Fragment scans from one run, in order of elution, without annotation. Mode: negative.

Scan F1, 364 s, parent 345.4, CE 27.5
313.3  100
314.3  20
331.2  4

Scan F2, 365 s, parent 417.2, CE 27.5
325.2  40
343.2  100
372.1  3

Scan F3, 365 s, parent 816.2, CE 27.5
355.1  10
465.2  3
474.9  3
487.3  3
498.1  6
509.2  24
510.2  7
536.5  3
540.3  5
560.2  4
593.0  3
652.4  5
669.3  28
695.4  100
696.5  22
713.6  7
714.4  4
731.1  7
739.3  14
741.1  4
741.7  4
743.2  6
754.4  95
756.6  3
764.5  39
765.5  16
766.5  6
770.8  4
771.9  8
785.0  9
793.1  6
794.1  12
796.8  6
797.7  7
799.0  5

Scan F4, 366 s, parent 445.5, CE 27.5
191.1  9
295.3  4
313.4  100
314.3  20
331.3  3
415.3  33
416.3  10
427.4  13
428.4  5

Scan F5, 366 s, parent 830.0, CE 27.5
303.4  3
551.3  100
552.4  19
553.3  95
554.4  16
707.6  3
766.4  7
769.0  5

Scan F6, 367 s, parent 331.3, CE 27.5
313.3  100
314.4  22
331.3  5

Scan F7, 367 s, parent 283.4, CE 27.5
83.1  11
106.0  5
121.1  5
135.1  17
136.9  6
145.8  4
155.1  8
159.0  22
161.0  14
163.2  6
169.0  5
174.1  75
175.3  11
177.2  4
183.2  8
187.2  30
188.3  15
189.0  7
199.0  14
200.1  5
203.2  4
213.4  8
214.2  5
215.3  5
221.0  11
225.3  5
226.5  11
227.4  5
239.3  13
243.0  9
252.6  10
255.1  4
264.3  25
265.2  100
266.3  19
283.4  30

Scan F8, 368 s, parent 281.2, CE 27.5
125.1  4
162.0  4
175.7  4
222.0  7
235.3  6
237.3  10
247.8  5
252.9  6
260.5  3
261.4  4
262.4  18
263.3  100
264.3  31
266.0  4
281.2  89

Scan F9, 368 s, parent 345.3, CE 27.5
313.3  100
314.3  13
331.3  3

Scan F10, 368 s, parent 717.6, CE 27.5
255.3  35
256.3  6
281.3  100
282.3  16
452.3  16
627.6  62
628.7  11
701.7  6

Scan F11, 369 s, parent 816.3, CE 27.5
536.3  3
669.5  35
695.5  82
696.4  15
739.5  11
740.4  4
754.5  100
764.6  4
771.6  3

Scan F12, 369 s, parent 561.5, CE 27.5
279.3  3
281.2  100
282.3  4
297.3  36
428.3  5

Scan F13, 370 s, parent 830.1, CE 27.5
281.4  4
283.3  5
297.2  3
303.2  10
417.3  3
433.3  4
445.4  3
458.6  3
488.4  3
513.7  3
544.4  4
551.4  17
552.3  3
553.3  22
554.5  10
573.5  4
627.4  6
669.2  5
669.9  4
695.5  13
698.7  6
725.8  4
740.0  5
754.4  15
762.3  6
766.4  6
768.2  100
769.4  9
770.9  4
785.4  4
786.5  7
797.6  6
813.3  5

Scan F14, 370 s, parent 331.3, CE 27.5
313.3  100
314.3  21
331.2  4

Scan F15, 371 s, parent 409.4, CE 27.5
335.2  100
336.3  25
349.3  3
352.3  3
391.3  11

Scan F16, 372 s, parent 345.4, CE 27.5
313.3  100
314.3  21
331.3  5

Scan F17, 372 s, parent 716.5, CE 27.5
255.3  30
256.3  3
281.2  100
282.3  14
452.3  14
627.6  17

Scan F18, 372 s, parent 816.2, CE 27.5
510.2  4
536.3  3
669.5  40
695.5  92
696.4  18
739.5  17
746.5  4
747.4  3
752.6  6
754.5  100
756.4  3
764.8  4
771.3  16
772.2  4
797.0  4

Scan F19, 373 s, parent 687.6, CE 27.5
267.4  3
281.3  4
282.2  7
285.2  4
300.5  4
303.3  4
304.3  4
313.3  4
339.4  14
347.4  4
365.4  100
366.3  10
393.2  33
501.5  3
526.4  5
568.9  4
626.6  41
627.5  27
628.6  6
643.8  5
644.7  34
645.6  10
654.6  6
656.7  3
658.8  6
659.8  8
667.5  3
668.8  4
669.6  14
670.5  10
685.4  10
687.3  10

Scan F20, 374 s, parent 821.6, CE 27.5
659.5  100
660.6  32
701.6  4
731.6  6

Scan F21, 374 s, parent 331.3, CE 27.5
313.3  100
314.4  16
331.2  3

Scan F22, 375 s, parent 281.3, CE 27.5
124.9  3
126.6  4
159.2  3
176.0  7
179.4  4
182.8  3
194.6  4
197.4  2
210.2  6
215.2  3
222.1  2
237.0  3
238.2  12
240.3  3
248.0  4
249.2  4
262.2  28
263.4  63
264.2  31
265.4  3
281.2  100

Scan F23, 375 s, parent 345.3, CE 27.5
313.3  100
314.3  25
331.3  6

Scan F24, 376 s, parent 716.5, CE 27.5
255.2  34
281.2  100
282.3  10
452.3  17
627.6  11

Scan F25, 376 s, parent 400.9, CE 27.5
294.9  86
295.9  4
400.9  100

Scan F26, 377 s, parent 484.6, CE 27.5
379.0  5
401.0  3
440.9  100
461.1  3
461.9  4
465.2  4
470.4  4

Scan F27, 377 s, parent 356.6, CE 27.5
189.0  5
204.9  4
294.9  100
310.8  17
311.8  20
312.7  74
337.0  8
342.1  6

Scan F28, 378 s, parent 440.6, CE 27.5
335.0  5
378.2  4
378.9  7
397.1  3
400.9  100

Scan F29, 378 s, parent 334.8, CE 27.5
294.9  100
295.9  3

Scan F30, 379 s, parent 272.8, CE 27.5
228.9  100

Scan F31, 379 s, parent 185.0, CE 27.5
69.0  14
88.9  60
93.1  3
97.0  23
114.4  7
115.1  4
122.9  11
125.0  4
127.1  7
136.8  12
138.0  7
139.9  9
141.0  79
152.9  4
154.8  13
156.2  6
166.0  6
167.0  100
185.1  87

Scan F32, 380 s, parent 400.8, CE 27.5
294.9  100
295.9  5
378.0  4
400.9  94

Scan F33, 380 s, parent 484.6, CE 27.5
440.9  100
441.9  8
459.0  6
462.8  3

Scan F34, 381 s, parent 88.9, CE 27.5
88.0  5
89.0  100

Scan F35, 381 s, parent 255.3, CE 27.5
167.0  3
182.7  5
185.2  4
210.2  4
211.1  12
228.2  3
236.9  100
255.2  29

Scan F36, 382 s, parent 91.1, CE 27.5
59.0  4
70.9  8
74.9  1
88.9  3
91.0  100

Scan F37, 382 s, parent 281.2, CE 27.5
113.1  6
150.1  7
181.1  5
192.7  3
214.1  7
222.9  5
235.1  8
236.2  25
236.9  100
238.0  4
241.0  8
248.2  3
254.8  6
260.0  5
262.9  61
264.1  5
272.8  29
281.1  39

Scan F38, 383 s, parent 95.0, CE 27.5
94.0  9
94.9  100

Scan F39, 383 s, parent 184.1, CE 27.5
56.9  8
68.9  14
89.0  76
93.0  5
94.8  3
97.0  15
101.0  19
108.1  7
109.0  20
111.0  7
121.1  5
123.4  11
139.0  100
139.9  17
141.0  16
143.0  3
150.9  7
153.2  13
155.2  9
165.0  59
166.1  6
167.2  11
174.8  3
184.1  4

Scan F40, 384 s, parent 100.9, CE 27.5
56.9  13
100.9  100

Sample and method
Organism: Rattus norvegicus
Mass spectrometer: Thermo Q Exactive Orbitrap
Method: negative mode, reversed phase C18-PFP
Material: brain tissue
This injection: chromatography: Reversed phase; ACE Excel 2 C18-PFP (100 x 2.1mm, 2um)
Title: Cocaine administration and withdrawal
